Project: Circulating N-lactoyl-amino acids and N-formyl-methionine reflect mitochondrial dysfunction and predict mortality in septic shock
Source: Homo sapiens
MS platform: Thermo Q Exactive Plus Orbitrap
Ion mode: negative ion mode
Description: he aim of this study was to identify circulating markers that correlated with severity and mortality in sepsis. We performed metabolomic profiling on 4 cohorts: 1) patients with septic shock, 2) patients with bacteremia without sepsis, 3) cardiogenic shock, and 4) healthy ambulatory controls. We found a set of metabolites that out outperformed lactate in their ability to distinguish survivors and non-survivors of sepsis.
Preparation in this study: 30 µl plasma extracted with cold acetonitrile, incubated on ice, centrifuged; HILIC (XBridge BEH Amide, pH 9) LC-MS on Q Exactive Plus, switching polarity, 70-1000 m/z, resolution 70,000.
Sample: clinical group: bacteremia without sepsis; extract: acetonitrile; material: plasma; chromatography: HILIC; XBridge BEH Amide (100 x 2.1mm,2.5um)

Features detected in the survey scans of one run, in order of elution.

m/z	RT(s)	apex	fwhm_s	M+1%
239.079	143	1.6e5	13	-
275.055	143	1.5e5	11	-
530.302	143	1.1e5	14	33
163.043	143	9.0e4	10	-
409.236	143	8.4e4	29	-
160.040	143	7.0e4	20	-
228.161	143	4.9e4	18	-
277.052	143	4.8e4	12	-
527.319	143	3.8e4	30	-
125.047	143	2.9e4	11	-
478.295	144	5.9e5	23	28
181.054	144	5.8e5	11	7
241.075	144	4.1e5	11	9
502.295	144	2.4e5	25	33
535.315	144	8.1e4	25	-
540.366	144	6.4e4	25	-
224.060	144	5.0e4	7	-
143.046	144	4.8e4	11	-
491.240	144	3.0e4	10	-
130.066	146	1.6e5	21	-
157.062	146	3.5e4	17	-
197.068	148	2.8e5	24	-
180.013	148	1.4e5	17	-
526.315	148	1.3e5	29	-
309.055	148	1.2e5	17	-
134.865	148	3.5e4	15	-
260.064	148	3.4e4	7	-
143.021	148	3.1e4	48	-
263.044	149	1.6e5	10	-
498.263	149	1.3e5	23	27
150.056	149	1.1e5	26	-
217.031	149	8.9e4	11	-
252.018	149	7.9e4	22	-
265.041	149	5.3e4	8	-
143.916	149	4.2e4	6	-
224.056	151	1.4e5	8	-
85.066	151	7.4e4	23	-
182.989	151	6.2e4	40	-
249.063	151	4.1e4	10	-
452.279	152	8.7e5	23	23
175.985	152	3.6e5	9	-
145.051	152	3.3e5	10	-
167.035	152	1.7e5	20	-
657.332	152	1.6e5	15	-
169.123	152	1.3e5	26	-
270.078	152	6.9e4	8	-
168.067	152	5.8e4	24	-
224.072	152	5.3e4	8	-
558.281	152	5.2e4	9	-
512.270	152	4.6e4	9	-
173.004	152	3.9e4	5	-
165.019	152	3.8e4	43	-
257.070	152	3.8e4	8	-
126.056	152	3.3e4	17	-
226.088	153	7.1e5	9	17
255.631	153	5.9e5	8	34
225.080	153	3.2e5	10	13
117.929	153	2.4e5	18	-
95.980	153	2.4e5	11	-
469.227	153	2.3e5	10	31
227.068	153	1.9e5	9	-
157.087	153	1.8e5	13	-
143.083	153	1.8e5	9	-
296.617	153	1.7e5	9	37
108.022	153	1.6e5	18	-
474.263	153	1.6e5	22	23
134.973	153	1.5e5	14	-
192.067	153	1.4e5	15	-
143.071	153	1.2e5	19	-
327.154	153	1.2e5	11	36
123.045	153	9.2e4	20	-
125.072	153	8.1e4	8	-
172.098	153	8.0e4	14	-
197.093	153	7.8e4	14	-
97.030	153	7.5e4	21	-
175.098	153	7.4e4	26	-
200.986	153	7.1e4	14	-
288.611	153	6.7e4	8	-
287.088	153	6.3e4	10	-
181.051	153	5.8e4	14	-
273.056	153	5.7e4	8	-
201.077	153	5.6e4	13	-
208.062	153	5.5e4	14	-
258.077	153	5.4e4	6	-
155.035	153	5.2e4	13	-
275.104	153	4.6e4	18	-
118.051	153	4.4e4	8	-
185.046	153	3.9e4	18	-
135.097	153	3.9e4	12	-
123.009	153	3.9e4	14	-
503.323	153	3.8e4	26	-
329.662	153	3.7e4	8	-
240.067	153	3.3e4	6	-
134.036	153	3.1e4	11	-
103.004	154	7.9e5	18	-
76.970	154	6.4e5	11	-
103.015	154	4.9e5	8	-
196.994	154	4.7e5	11	-
209.046	154	4.2e5	13	11
154.947	154	3.8e5	10	-
186.114	154	3.6e5	13	11
241.615	154	3.4e5	10	23
218.031	154	3.2e5	18	-
176.984	154	3.1e5	11	-
127.999	154	2.9e5	18	-
350.034	154	2.7e5	13	16
173.957	154	2.7e5	10	17
213.086	154	2.3e5	8	24
232.979	154	2.1e5	10	-
174.955	154	2.0e5	10	-
181.010	154	1.9e5	13	-
262.620	154	1.8e5	11	25
88.004	154	1.8e5	10	-
195.066	154	1.8e5	11	-
96.978	154	1.6e5	11	-
350.175	154	1.5e5	10	40
254.961	154	1.3e5	11	-
253.615	154	1.2e5	11	-
319.192	154	1.2e5	9	-
232.925	154	1.2e5	9	-
106.059	154	1.2e5	13	-
351.165	154	1.1e5	10	-
166.984	154	1.1e5	15	-
344.157	154	1.1e5	11	47
125.025	154	8.4e4	35	-
102.020	154	8.3e4	18	-
183.030	154	8.3e4	10	-
283.644	154	8.1e4	11	-
128.010	154	7.6e4	14	-
120.017	154	7.5e4	11	-
223.020	154	7.5e4	13	-
169.087	154	6.7e4	11	-
187.098	154	6.2e4	19	-
186.077	154	6.2e4	15	-
144.996	154	6.2e4	14	-
156.001	154	6.1e4	26	-
203.129	154	6.0e4	14	-
136.991	154	5.9e4	18	-
330.114	154	5.8e4	9	-
144.067	154	5.8e4	14	-
268.029	154	5.6e4	10	-
775.679	154	5.5e4	15	-
112.999	154	5.3e4	14	-
314.928	154	5.2e4	5	-
197.994	154	5.1e4	10	-
343.149	154	5.1e4	18	-
185.082	154	5.1e4	13	-
282.636	154	5.0e4	5	-
184.000	154	4.7e4	8	-
208.007	154	4.7e4	14	-
265.108	154	4.6e4	10	-
263.122	154	4.5e4	10	-
96.985	154	4.4e4	10	-
167.108	154	4.1e4	23	-
276.943	154	4.0e4	5	-
198.991	154	3.9e4	9	-
214.940	154	3.7e4	9	-
78.967	154	3.5e4	5	-
258.987	154	3.5e4	5	-
283.191	154	3.4e4	11	-
137.987	154	3.3e4	20	-
113.061	154	3.2e4	29	-
282.252	154	3.2e4	38	-
232.029	156	5.5e5	13	9
202.109	156	4.2e5	14	11
263.628	156	3.6e5	11	29
331.176	156	3.5e5	15	18
99.007	156	3.2e5	14	-
336.160	156	2.9e5	10	40
357.183	156	2.0e5	9	41
558.100	156	1.9e5	19	28
246.981	156	1.4e5	11	-
181.087	156	1.3e5	10	-
175.025	156	1.3e5	18	-
158.950	156	1.2e5	11	-
199.098	156	1.2e5	15	-
450.263	156	1.1e5	21	-
185.118	156	1.0e5	14	-
198.966	156	9.8e4	11	-
180.034	156	9.6e4	14	-
220.945	156	8.4e4	18	-
143.035	156	8.3e4	15	-
296.109	156	8.3e4	10	-
156.955	156	7.9e4	11	-
348.178	156	7.8e4	8	-
363.165	156	7.8e4	11	-
204.913	156	7.7e4	20	-
195.115	156	7.7e4	13	-
284.268	156	7.4e4	18	-
286.105	156	7.3e4	9	-
514.208	156	7.2e4	14	-
187.061	156	6.4e4	14	-
471.243	156	6.3e4	11	-
286.974	156	6.1e4	19	-
237.062	156	5.9e4	21	-
469.172	156	5.9e4	15	-
323.114	156	5.9e4	16	-
389.091	156	5.9e4	10	-
138.986	156	5.8e4	11	-
101.007	156	4.9e4	13	-
